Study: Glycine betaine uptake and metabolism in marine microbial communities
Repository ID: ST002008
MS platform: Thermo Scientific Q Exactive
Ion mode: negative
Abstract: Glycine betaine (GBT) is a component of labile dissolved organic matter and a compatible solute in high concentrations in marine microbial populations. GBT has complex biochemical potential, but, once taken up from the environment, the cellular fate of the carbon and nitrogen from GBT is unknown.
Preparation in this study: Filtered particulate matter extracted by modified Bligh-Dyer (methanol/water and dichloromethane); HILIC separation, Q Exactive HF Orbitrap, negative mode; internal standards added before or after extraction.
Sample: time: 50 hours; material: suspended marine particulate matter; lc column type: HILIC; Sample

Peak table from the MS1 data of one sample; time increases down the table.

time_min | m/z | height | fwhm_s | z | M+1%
9.06 | 145.0509 | 6.7e5 | 23 | - | -
9.06 | 131.0352 | 4.1e5 | 16 | - | -
9.06 | 107.0239 | 1.9e5 | 11 | - | -
9.06 | 147.0666 | 1.5e5 | 11 | - | -
9.06 | 177.0773 | 1.1e5 | 25 | - | -
9.06 | 152.0013 | 1.0e5 | 41 | - | -
9.06 | 61.0048 | 9.4e4 | 20 | - | -
9.06 | 146.0714 | 9.2e4 | 24 | - | -
9.06 | 111.0552 | 9.2e4 | 17 | - | -
9.06 | 190.0727 | 8.3e4 | 14 | - | -
9.06 | 216.0886 | 8.3e4 | 25 | - | -
9.06 | 213.0887 | 8.1e4 | 6 | - | -
9.06 | 195.0437 | 7.3e4 | 7 | - | -
9.06 | 225.0889 | 7.0e4 | 34 | - | -
9.06 | 111.0188 | 6.8e4 | 24 | - | -
9.06 | 160.0507 | 6.7e4 | 22 | - | -
9.06 | 69.0081 | 6.4e4 | 8 | - | -
9.06 | 210.9414 | 5.7e4 | 12 | - | -
9.06 | 200.0935 | 5.7e4 | 15 | - | -
9.06 | 80.0241 | 4.4e4 | 4 | - | -
9.06 | 108.9007 | 3.2e4 | 17 | - | -
9.07 | 173.0815 | 1.6e5 | 19 | - | -
9.07 | 60.9733 | 6.1e4 | 6 | - | -
9.09 | 184.0621 | 1.1e5 | 15 | - | -
9.09 | 227.9035 | 8.7e4 | 15 | - | -
9.09 | 210.0780 | 8.1e4 | 17 | - | -
9.09 | 201.0773 | 5.8e4 | 28 | - | -
9.09 | 239.1123 | 3.2e4 | 10 | - | -
9.10 | 60.8696 | 2.6e5 | 6 | - | -
9.10 | 158.0714 | 3.5e4 | 8 | - | -
9.12 | 98.9728 | 1.2e5 | 48 | - | -
9.12 | 99.9246 | 4.9e4 | 24 | - | -
9.13 | 217.1078 | 1.0e5 | 11 | - | -
9.13 | 199.9698 | 5.3e4 | 19 | - | -
9.13 | 228.0696 | 3.3e4 | 7 | - | -
9.15 | 114.9191 | 6.1e4 | 23 | - | -
9.15 | 129.0546 | 5.0e4 | 15 | - | -
9.15 | 100.0391 | 4.9e4 | 22 | - | -
9.15 | 186.0433 | 4.5e4 | 6 | - | -
9.15 | 108.0384 | 4.3e4 | 6 | - | -
9.15 | 99.0075 | 3.5e4 | 12 | - | -
9.18 | 118.0399 | 3.0e5 | 26 | - | -
9.18 | 149.0455 | 1.0e5 | 5 | - | -
9.18 | 106.9215 | 7.4e4 | 16 | - | -
9.18 | 156.0558 | 7.2e4 | 10 | - | -
9.18 | 185.0824 | 6.8e4 | 5 | - | -
9.18 | 119.0239 | 6.5e4 | 21 | - | -
9.18 | 152.0455 | 4.6e4 | 7 | - | -
9.18 | 208.0612 | 4.6e4 | 8 | - | -
9.18 | 164.0456 | 4.3e4 | 6 | - | -
9.18 | 165.0773 | 3.9e4 | 10 | - | -
9.20 | 128.0090 | 4.6e4 | 19 | - | -
9.20 | 129.0295 | 4.5e4 | 7 | - | -
9.21 | 127.0753 | 1.4e5 | 13 | - | -
9.21 | 61.0099 | 4.6e4 | 14 | - | -
9.23 | 171.0657 | 4.0e5 | 15 | - | -
9.23 | 122.0348 | 1.5e5 | 17 | - | -
9.23 | 66.0085 | 1.3e5 | 18 | - | -
9.23 | 161.0456 | 5.9e4 | 28 | - | -
9.23 | 346.8912 | 4.1e4 | 12 | - | -
9.23 | 123.0188 | 3.7e4 | 17 | - | -
9.23 | 115.0137 | 3.6e4 | 10 | - | -
9.23 | 139.0501 | 3.4e4 | 8 | - | -
9.24 | 270.1114 | 4.8e4 | 11 | - | -
9.24 | 105.0181 | 4.3e4 | 7 | - | -
9.24 | 311.1687 | 3.9e4 | 14 | - | -
9.26 | 250.9763 | 7.7e4 | 21 | - | -
9.26 | 227.8996 | 6.2e4 | 10 | - | -
9.26 | 412.1477 | 4.7e4 | 9 | - | -
9.26 | 409.9860 | 4.4e4 | 9 | - | -
9.29 | 60.9830 | 3.6e5 | 7 | - | -
9.29 | 124.1207 | 5.3e4 | 16 | - | -
9.29 | 91.9655 | 3.8e4 | 18 | - | -
9.31 | 60.9667 | 5.9e5 | 4 | - | -
9.31 | 128.8995 | 9.6e4 | 34 | - | -
9.32 | 96.9209 | 1.8e5 | 20 | - | -
9.32 | 96.9764 | 1.0e5 | 12 | - | -
9.32 | 127.9423 | 4.2e4 | 10 | - | -
9.34 | 187.0969 | 2.5e5 | 15 | 1 | 21
9.34 | 144.9690 | 1.5e5 | 21 | - | -
9.34 | 125.9452 | 1.4e5 | 14 | - | -
9.34 | 123.9482 | 1.2e5 | 8 | - | -
9.34 | 301.9825 | 9.9e4 | 19 | - | -
9.34 | 246.9822 | 8.1e4 | 12 | - | -
9.34 | 462.9894 | 7.3e4 | 8 | - | -
9.36 | 142.9719 | 4.5e5 | 19 | - | -
9.36 | 140.9748 | 4.1e5 | 19 | - | -
9.36 | 87.9714 | 3.7e5 | 18 | - | -
9.36 | 193.9785 | 3.1e5 | 21 | - | -
9.36 | 89.9684 | 2.3e5 | 18 | - | -
9.36 | 197.9726 | 2.3e5 | 21 | - | -
9.36 | 108.9186 | 8.6e4 | 9 | - | -
9.36 | 464.9860 | 6.2e4 | 17 | - | -
9.36 | 460.9922 | 4.9e4 | 12 | - | -
9.36 | 164.0457 | 3.9e4 | 8 | - | -
9.36 | 305.9767 | 3.8e4 | 7 | - | -
9.36 | 193.0500 | 3.0e4 | 7 | - | -
9.37 | 195.9755 | 4.2e5 | 20 | - | -
9.37 | 74.9389 | 2.7e5 | 20 | - | -
9.37 | 329.4829 | 8.1e4 | 16 | - | -
